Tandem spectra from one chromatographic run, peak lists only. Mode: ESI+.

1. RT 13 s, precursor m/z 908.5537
784.8056, 13.0
802.8303, 13.0
877.8794, 5.6
878.4697, 5.6
886.3392, 5.6
886.7935, 5.6
887.8036, 5.6
891.4573, 5.6
891.5374, 5.6
908.5516, 100.0

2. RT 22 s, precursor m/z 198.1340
76.0441, 25.0
114.0295, 50.0
156.0796, 100.0
180.0729, 50.0

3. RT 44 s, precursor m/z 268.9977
104.9886, 27.7
104.9959, 27.7
186.9876, 50.0
186.9953, 60.9
251.1232, 16.8
251.2016, 10.9
268.9975, 100.0

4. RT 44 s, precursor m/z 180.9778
98.9725, 28.7
98.9767, 57.3
124.0457, 28.7
140.0000, 78.3
140.0033, 71.3
180.9744, 100.0
180.9801, 93.0

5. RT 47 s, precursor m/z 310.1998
59.0634, 5.2
85.0283, 10.3
293.1732, 10.3
293.1950, 10.3
310.1953, 100.0
310.2027, 57.7

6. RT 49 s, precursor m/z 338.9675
256.9655, 22.3
338.9702, 100.0

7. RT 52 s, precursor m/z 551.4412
59.0601, 4.7
59.0666, 14.5
425.1880, 4.7
447.4565, 4.7
447.7793, 4.7
448.7845, 4.7
450.0335, 4.7
493.4005, 9.3
551.4387, 100.0
551.4453, 62.2

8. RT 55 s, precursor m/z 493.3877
60.0840, 5.4
143.1046, 16.8
421.3428, 10.9
457.3591, 10.9
475.3694, 16.8
475.3849, 16.8
475.4064, 10.9
484.8426, 5.4
493.3824, 94.6
493.3918, 100.0

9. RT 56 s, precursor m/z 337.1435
59.0623, 100.0
279.0969, 24.4
337.1432, 37.8
337.1484, 37.8

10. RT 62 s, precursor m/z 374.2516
88.1121, 20.1
88.1147, 29.9
89.1149, 9.8
286.1394, 9.8
286.1466, 20.1
287.1321, 9.8
287.1465, 25.0
374.2499, 100.0

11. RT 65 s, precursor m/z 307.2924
82.9552, 5.2
83.1007, 5.2
206.1272, 5.2
223.1893, 5.2
307.2927, 100.0

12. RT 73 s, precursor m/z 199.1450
98.9752, 16.1
98.9794, 16.1
111.1167, 7.8
138.9685, 7.8
157.9665, 12.2
157.9772, 12.2
158.0091, 40.0
158.0127, 100.0
158.0162, 52.1
199.1460, 27.8

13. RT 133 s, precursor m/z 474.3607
84.0811, 9.8
207.1345, 9.8
219.1362, 9.8
251.1907, 9.8
252.1994, 9.8
305.1714, 9.8
354.2382, 9.8
373.1656, 9.8
403.3494, 9.8
474.3598, 100.0

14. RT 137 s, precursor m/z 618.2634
618.2457, 54.7
618.2562, 54.7
618.2667, 66.0
618.2737, 100.0
618.2843, 50.9
618.2913, 66.0
618.2983, 62.3
618.3054, 66.0
618.3229, 69.8
618.3967, 22.6

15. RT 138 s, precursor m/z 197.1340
113.0347, 19.6
113.0377, 14.7
152.9255, 19.6
155.0786, 19.6
155.0821, 30.4
155.0980, 14.7
197.1318, 100.0
197.1377, 50.0

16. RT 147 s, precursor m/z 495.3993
431.3881, 32.3
454.1927, 32.3
477.3100, 48.4
477.3933, 48.4
495.4001, 100.0

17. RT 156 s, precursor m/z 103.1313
60.0444, 7.1
60.0543, 3.5
60.0839, 7.1
61.0460, 5.4
61.0537, 7.1
61.0824, 3.5
61.0868, 5.4
103.1308, 100.0
103.1337, 59.8

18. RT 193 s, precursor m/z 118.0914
58.0663, 12.2
59.0741, 12.2
59.0784, 16.1
72.0844, 7.9
72.0916, 7.9
86.0985, 24.0
100.1116, 12.2
101.1193, 12.2
101.1250, 16.1
118.0906, 100.0

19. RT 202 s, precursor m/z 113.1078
55.0229, 4.3
67.0591, 4.3
69.0381, 4.3
69.9958, 4.3
70.0703, 4.3
71.0864, 4.3
85.0661, 4.3
95.0486, 4.3
96.0803, 4.3
113.1067, 100.0

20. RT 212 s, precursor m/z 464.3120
310.3169, 12.3
431.0824, 19.0
446.3015, 12.3
447.0898, 19.0
447.1107, 37.4
447.1257, 37.4
464.3110, 100.0

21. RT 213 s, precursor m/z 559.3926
59.0635, 20.8
559.3914, 100.0

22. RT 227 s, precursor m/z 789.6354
59.0679, 12.2
772.5712, 24.4
789.6375, 100.0

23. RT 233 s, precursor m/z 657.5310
104.1046, 5.2
526.9012, 5.2
535.8120, 5.2
546.3484, 5.2
564.5322, 5.2
595.4598, 5.2
657.5300, 100.0
657.5408, 68.6

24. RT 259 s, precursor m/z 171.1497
89.0683, 10.5
156.0901, 6.8
171.1479, 100.0
171.1516, 79.4

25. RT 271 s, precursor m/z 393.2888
114.1339, 15.2
149.0161, 15.2
149.0230, 25.0
150.0216, 15.2
150.0251, 29.9
150.0355, 25.0
151.0270, 25.0
168.0368, 15.2
393.2835, 65.2
393.2919, 100.0

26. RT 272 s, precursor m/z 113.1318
69.0357, 100.0
71.0243, 32.2
71.0851, 32.2
84.0655, 32.2
84.0771, 32.2
84.0849, 32.2
84.9943, 32.2
85.0021, 32.2
85.0294, 32.2
85.0855, 32.2

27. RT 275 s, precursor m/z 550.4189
541.8994, 22.3
550.4150, 55.4
550.4216, 100.0

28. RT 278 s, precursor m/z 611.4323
417.3732, 15.0
418.3668, 19.9
418.3754, 24.8
418.3870, 19.9
558.3857, 15.0
611.4285, 100.0

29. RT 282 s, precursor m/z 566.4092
132.1313, 5.1
548.3687, 15.8
548.3885, 15.8
554.4801, 5.1
564.6436, 5.1
566.4009, 100.0
566.4143, 84.7

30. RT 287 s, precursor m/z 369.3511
59.0611, 2.9
369.3488, 100.0
369.3543, 42.5

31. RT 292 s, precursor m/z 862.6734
387.3674, 3.4
769.5734, 3.4
800.7730, 3.4
801.0170, 3.4
862.6611, 100.0
862.6694, 57.3
862.6818, 52.9

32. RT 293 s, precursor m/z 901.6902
429.2426, 4.2
717.7299, 4.2
774.3052, 4.2
777.3000, 4.2
777.7019, 4.2
779.8350, 4.2
780.8651, 4.2
782.9077, 4.2
901.6835, 100.0
901.6962, 52.1

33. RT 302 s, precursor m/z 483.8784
59.0633, 4.1
340.7071, 8.2
474.8587, 8.2
475.3453, 12.7
475.3576, 24.9
475.3730, 24.9
482.3760, 4.1
483.8791, 100.0
483.8853, 75.1

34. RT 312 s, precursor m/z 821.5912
413.2734, 7.4
728.6037, 7.4
735.2662, 7.4
743.5995, 7.4
759.7564, 7.4
759.8187, 7.4
821.5945, 100.0

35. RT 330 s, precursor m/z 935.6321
243.8223, 8.1
527.2973, 8.1
581.2175, 8.1
725.6809, 8.1
749.4242, 8.1
750.4302, 8.1
753.7664, 8.1
797.8617, 8.1
935.6229, 100.0
935.6359, 91.9

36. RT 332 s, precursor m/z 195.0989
88.1094, 48.8
89.0602, 75.7
133.0813, 75.7
133.0894, 100.0
153.1054, 48.8
195.1016, 100.0

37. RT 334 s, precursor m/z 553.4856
513.4131, 6.0
536.4438, 12.3
536.4568, 21.3
536.4667, 15.3
553.4790, 100.0
553.4890, 88.0

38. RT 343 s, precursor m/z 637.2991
628.9687, 100.0

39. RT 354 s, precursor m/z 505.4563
59.0612, 16.0
59.0655, 16.0
496.8721, 21.1
496.8784, 21.1
505.4500, 47.4
505.4596, 100.0

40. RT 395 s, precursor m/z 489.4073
59.0612, 20.7
385.8100, 4.1
400.2968, 4.1
403.9858, 4.1
404.0171, 4.1
404.9207, 4.1
406.2409, 4.1
429.2573, 4.1
489.4025, 70.8
489.4087, 100.0

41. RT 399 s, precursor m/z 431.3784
109.1079, 6.1
165.0879, 6.1
165.0988, 12.2
167.1037, 6.1
177.0874, 6.1
195.1272, 6.1
207.0957, 6.1
247.1649, 6.1
431.3787, 94.5
431.3846, 100.0

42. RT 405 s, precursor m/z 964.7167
671.7650, 4.9
933.7653, 9.8
964.7101, 75.5
964.7189, 100.0

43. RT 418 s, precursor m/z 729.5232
727.2581, 6.8
729.5231, 100.0
729.5308, 93.2

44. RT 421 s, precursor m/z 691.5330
139.1370, 4.8
184.0609, 9.6
230.1665, 4.8
413.2679, 9.6
519.3920, 4.8
521.3710, 4.8
525.8391, 4.8
689.4216, 10.1
691.5267, 83.6
691.5341, 100.0

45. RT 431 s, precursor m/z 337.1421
58.8917, 4.2
59.0621, 100.0
59.0675, 43.5
276.9459, 8.4
279.0991, 8.4
320.0866, 8.4
337.1457, 13.1

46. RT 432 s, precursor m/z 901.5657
623.4699, 22.1
624.4969, 48.5
624.5040, 48.5
624.5217, 35.5
624.5287, 22.1
884.5132, 30.7
884.5216, 26.4
884.5594, 22.5
901.5539, 68.0
901.5624, 100.0

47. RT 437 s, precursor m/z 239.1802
89.0603, 100.0
133.0814, 64.5
133.0847, 100.0
151.0947, 64.5
170.0851, 64.5
177.1065, 100.0
197.0882, 64.5
197.1001, 100.0
222.1290, 32.3
222.1501, 32.3

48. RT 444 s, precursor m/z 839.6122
779.5028, 12.3
781.5198, 32.5
781.5356, 61.9
781.5435, 62.3
781.5593, 74.2
781.5791, 45.3
839.6082, 100.0

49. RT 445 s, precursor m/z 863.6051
805.5262, 23.2
805.5382, 31.8
805.5502, 37.4
805.5623, 60.9
805.5743, 43.6
805.5944, 11.7
863.5994, 100.0
863.6119, 76.5

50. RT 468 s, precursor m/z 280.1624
149.0211, 67.9
150.0231, 53.5
150.0283, 100.0
205.0817, 18.1
205.0857, 27.7
205.0898, 15.2
206.0845, 39.3
206.0885, 47.4
280.1600, 84.9

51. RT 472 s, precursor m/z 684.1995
133.0942, 5.2
684.1918, 100.0

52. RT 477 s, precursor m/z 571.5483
571.4312, 17.0
571.4379, 17.0
571.4481, 14.6
571.4582, 17.0
571.5156, 30.2
571.5224, 22.7
571.5427, 80.1
571.5494, 100.0
571.5562, 63.6
571.5663, 43.8

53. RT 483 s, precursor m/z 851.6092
793.5251, 54.1
793.5370, 58.1
793.5490, 100.0
793.5569, 71.8
793.5688, 66.9
793.5808, 37.1
851.6046, 75.4
851.6169, 75.8

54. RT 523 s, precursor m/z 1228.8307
1224.9575, 7.8
1228.8177, 94.2
1228.8325, 100.0
1228.8474, 91.1

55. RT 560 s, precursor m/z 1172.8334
758.5662, 11.5
759.5549, 11.5
780.5459, 19.0
782.5485, 19.0
782.5762, 19.0
804.5419, 15.2
804.5499, 26.4
805.5682, 15.2
1172.8319, 73.2
1172.8416, 100.0

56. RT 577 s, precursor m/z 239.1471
89.0592, 5.6
89.0619, 8.7
133.0849, 5.6
133.0881, 11.5
138.0362, 5.6
155.0840, 5.6
163.0794, 5.6
177.1122, 5.6
197.0882, 5.6
239.1458, 100.0

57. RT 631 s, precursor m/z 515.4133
115.0231, 5.1
143.0101, 10.1
143.0152, 20.8
329.2076, 20.8
329.2179, 46.7
329.2256, 31.0
515.4084, 94.4
515.4181, 100.0

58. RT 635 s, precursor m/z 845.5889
834.5590, 22.1
834.5753, 48.5
834.5834, 70.2
834.5916, 74.5
834.6161, 65.5
835.5756, 21.7
845.5870, 100.0
845.5953, 43.4

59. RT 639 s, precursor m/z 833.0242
649.5009, 64.5
770.5930, 100.0
810.6068, 64.5

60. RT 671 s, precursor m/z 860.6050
802.5948, 10.5
860.6057, 100.0

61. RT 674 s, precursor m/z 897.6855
787.5880, 48.6
787.5999, 60.5
810.5806, 49.4
810.5967, 57.3
810.6088, 45.1
839.6177, 40.3
839.6259, 44.3
839.6341, 48.6
897.6749, 100.0
897.6918, 95.7

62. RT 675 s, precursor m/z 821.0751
808.5566, 16.7
808.5847, 20.7
809.5693, 28.9
809.5934, 33.3
810.5667, 16.7
821.0712, 100.0
821.0792, 58.2

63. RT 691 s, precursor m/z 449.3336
59.0603, 22.1
59.0690, 22.1
59.0842, 3.6
142.1617, 3.6
212.1403, 3.6
224.0620, 3.6
389.2469, 3.6
406.2770, 3.6
432.1885, 3.6
449.3387, 100.0

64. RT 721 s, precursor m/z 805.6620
747.5719, 30.1
747.5873, 48.1
747.5951, 52.3
747.6028, 86.6
747.6182, 100.0
747.6298, 43.9
805.6581, 96.6
805.6661, 95.8

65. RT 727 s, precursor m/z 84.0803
84.0436, 5.4
84.0527, 11.4
84.0825, 100.0
84.0851, 83.8

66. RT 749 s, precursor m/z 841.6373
59.0405, 6.9
760.4882, 6.9
779.9052, 6.9
781.4329, 6.9
781.5237, 6.9
783.5711, 6.9
797.7620, 6.9
841.6276, 71.5
841.6358, 100.0
841.6481, 100.0

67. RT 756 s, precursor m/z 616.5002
59.0590, 2.8
170.1327, 2.8
556.1906, 2.8
558.3752, 2.8
565.0255, 2.8
585.4243, 2.8
593.4545, 2.8
607.9463, 2.8
616.4973, 100.0
616.5043, 93.6

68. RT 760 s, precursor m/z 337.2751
59.0612, 100.0
59.0655, 51.6
59.0699, 30.5
254.1506, 5.9
279.0873, 9.1
295.2131, 5.9
337.2754, 29.9

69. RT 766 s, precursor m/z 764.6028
184.0759, 5.7
706.8000, 5.7
720.6414, 5.7
720.7551, 5.7
720.9183, 5.7
720.9827, 5.7
764.6027, 100.0
764.6105, 88.7

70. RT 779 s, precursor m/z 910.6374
852.6227, 7.1
866.5784, 7.1
910.6255, 58.9
910.6383, 100.0
910.6469, 37.1

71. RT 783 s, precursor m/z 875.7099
788.5805, 42.7
788.5964, 71.6
788.6043, 100.0
788.6202, 95.4
788.6321, 77.0
788.6400, 57.8
875.7145, 79.8
875.7228, 77.5

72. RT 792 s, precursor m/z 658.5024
133.0829, 5.4
157.1262, 5.4
177.1138, 5.4
221.1423, 5.4
315.2945, 5.4
413.2816, 5.4
459.2769, 5.4
497.3604, 5.4
658.4941, 44.6
658.5087, 100.0

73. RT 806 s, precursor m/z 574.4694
59.0567, 4.9
59.0632, 20.0
327.1093, 4.9
380.7835, 4.9
454.2103, 4.9
470.7971, 4.9
497.8587, 4.9
512.8883, 4.9
574.4692, 90.2
574.4760, 100.0

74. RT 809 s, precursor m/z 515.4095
143.0221, 10.3
329.2032, 10.3
329.2083, 16.0
329.2186, 21.1
457.3083, 16.0
515.4066, 100.0

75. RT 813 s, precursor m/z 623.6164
59.0590, 3.6
614.9588, 7.1
623.6082, 54.8
623.6188, 100.0

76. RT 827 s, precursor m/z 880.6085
822.6180, 24.8
822.6545, 17.8
850.6726, 10.8
880.6099, 73.1
880.6183, 100.0

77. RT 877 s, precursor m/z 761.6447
744.6043, 8.0
761.6374, 100.0
761.6530, 67.2

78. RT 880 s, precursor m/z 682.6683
523.4597, 9.8
682.6593, 54.9
682.6667, 100.0
682.6778, 79.9

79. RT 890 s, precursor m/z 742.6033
158.1069, 3.2
282.2805, 6.4
742.5975, 100.0
742.6052, 73.1
742.6130, 66.5

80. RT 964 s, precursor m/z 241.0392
139.9949, 39.2
139.9983, 47.7
163.9952, 39.2
180.9743, 21.7
181.0180, 47.7
181.0218, 60.8
181.0256, 100.0
182.9889, 26.0
241.0394, 52.3

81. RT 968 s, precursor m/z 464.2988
429.0875, 26.8
431.0829, 26.8
447.0933, 32.0
447.1023, 37.1
447.1082, 89.7
447.1172, 100.0
447.1232, 42.3
447.1292, 57.7
464.2963, 62.9
464.3055, 84.5

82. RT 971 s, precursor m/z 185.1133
84.0785, 16.9
125.9556, 10.9
126.0888, 27.7
142.9662, 10.9
166.9705, 10.9
167.9725, 10.9
170.0923, 16.9
170.1107, 10.9
185.1108, 72.3
185.1166, 100.0

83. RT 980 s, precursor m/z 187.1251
88.0208, 11.2
104.9904, 18.5
104.9948, 22.1
127.9505, 11.2
127.9585, 14.9
145.1012, 11.2
169.9581, 22.1
169.9655, 51.8
187.1216, 51.8
187.1254, 100.0

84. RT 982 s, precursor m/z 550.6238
533.8715, 7.5
550.6174, 84.2
550.6273, 100.0

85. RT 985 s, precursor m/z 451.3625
59.0602, 100.0
59.0710, 39.2
60.0623, 39.2

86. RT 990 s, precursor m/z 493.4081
102.1305, 16.0
435.2581, 100.0
435.2669, 63.4
435.2758, 52.6
435.2905, 31.4
493.4046, 26.3

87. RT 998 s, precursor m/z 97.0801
55.0574, 3.9
55.8909, 3.9
56.0484, 3.9
56.0558, 3.9
56.0579, 3.9
97.0772, 100.0
97.0786, 74.4
97.0800, 91.3
97.0814, 20.9
97.0828, 20.9

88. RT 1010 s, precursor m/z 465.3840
181.0259, 100.0
301.1326, 100.0
405.2253, 100.0
407.2243, 64.5
421.8430, 64.5
432.0901, 64.5
448.0952, 64.5
448.1191, 100.0
465.3843, 100.0

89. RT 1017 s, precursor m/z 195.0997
60.0600, 24.4
89.0604, 100.0
133.0815, 48.8
133.0913, 75.6
157.0273, 48.8
177.0859, 48.8
177.1085, 48.8
195.0960, 48.8

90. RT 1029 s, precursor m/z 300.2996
59.0609, 10.9
133.0844, 22.3
177.1100, 10.9
242.0473, 10.9
283.1620, 33.2
283.1692, 88.6
283.1763, 100.0
283.1811, 66.8
300.2965, 22.3
300.3039, 16.8

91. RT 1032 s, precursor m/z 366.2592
88.1119, 100.0
88.1159, 70.0
366.2597, 53.3

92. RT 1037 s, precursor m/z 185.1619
81.0438, 37.8
84.0812, 37.8
84.0864, 50.0
125.9636, 24.4
126.0937, 24.4
142.9427, 24.4
166.9743, 24.4
167.9690, 37.8
185.1610, 100.0
185.1648, 100.0

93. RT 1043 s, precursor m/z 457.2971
59.0609, 13.0
59.0675, 19.5
173.0292, 13.0
371.9852, 13.0
399.0428, 13.0
399.2404, 13.0
440.2664, 19.5
457.2906, 92.2
457.2966, 100.0

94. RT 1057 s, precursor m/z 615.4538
606.9551, 9.8
615.4501, 100.0
615.4606, 90.2

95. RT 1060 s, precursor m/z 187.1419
104.9931, 36.6
104.9989, 21.1
127.9534, 21.1
127.9630, 16.0
145.0941, 21.1
169.9596, 36.6
169.9651, 100.0
169.9688, 68.6
169.9725, 42.3
187.1425, 26.3

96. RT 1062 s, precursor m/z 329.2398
98.9837, 44.6
174.9897, 44.6
250.9980, 55.4
252.9852, 21.7
252.9897, 44.6
252.9942, 55.4
253.0009, 55.4
312.2561, 21.7
329.2412, 100.0

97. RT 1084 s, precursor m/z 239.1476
84.0799, 6.6
89.0618, 10.3
133.0832, 10.3
133.0865, 10.3
151.0897, 6.6
155.0894, 6.6
197.0904, 10.3
197.9244, 3.3
203.1101, 3.3
239.1484, 100.0

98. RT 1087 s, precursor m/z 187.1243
55.0553, 7.0
88.0220, 21.7
101.1066, 14.0
145.0927, 14.0
145.0978, 35.7
187.1234, 100.0

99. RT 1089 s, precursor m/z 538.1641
223.0630, 6.1
281.0387, 12.1
283.0413, 12.1
299.0594, 6.1
505.0889, 18.8
521.1194, 18.8
521.1356, 18.8
536.5394, 6.1
538.1606, 100.0

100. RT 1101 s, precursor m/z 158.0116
57.9351, 3.3
97.9911, 6.5
98.9697, 17.0
98.9754, 54.2
98.9782, 57.2
140.0033, 6.5
158.0112, 100.0

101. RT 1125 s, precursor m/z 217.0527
69.0759, 14.1
98.9743, 28.2
111.1173, 21.1
158.0098, 100.0
217.0542, 36.6

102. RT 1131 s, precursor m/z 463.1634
342.0068, 18.7
342.0356, 18.7
430.0767, 18.7
430.0884, 41.3
446.0984, 22.7
446.1074, 64.0
446.1133, 68.0
446.1223, 100.0
446.1342, 45.3
463.1608, 41.3

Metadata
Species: Homo sapiens
Study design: Plasma lipidomics of women with cervical intraepithelial neoplasia grades 1 and 2/3, cervical cancer, and healthy controls. The study asks how plasma lipids change along progression from normal to precancer to cancer.
Preparation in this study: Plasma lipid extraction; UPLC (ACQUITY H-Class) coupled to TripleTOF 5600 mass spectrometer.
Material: plasma
Clinical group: healthy control
Dataset: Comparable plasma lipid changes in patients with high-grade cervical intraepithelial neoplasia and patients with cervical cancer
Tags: Cervical cancer, Lipid metabolism
MassIVE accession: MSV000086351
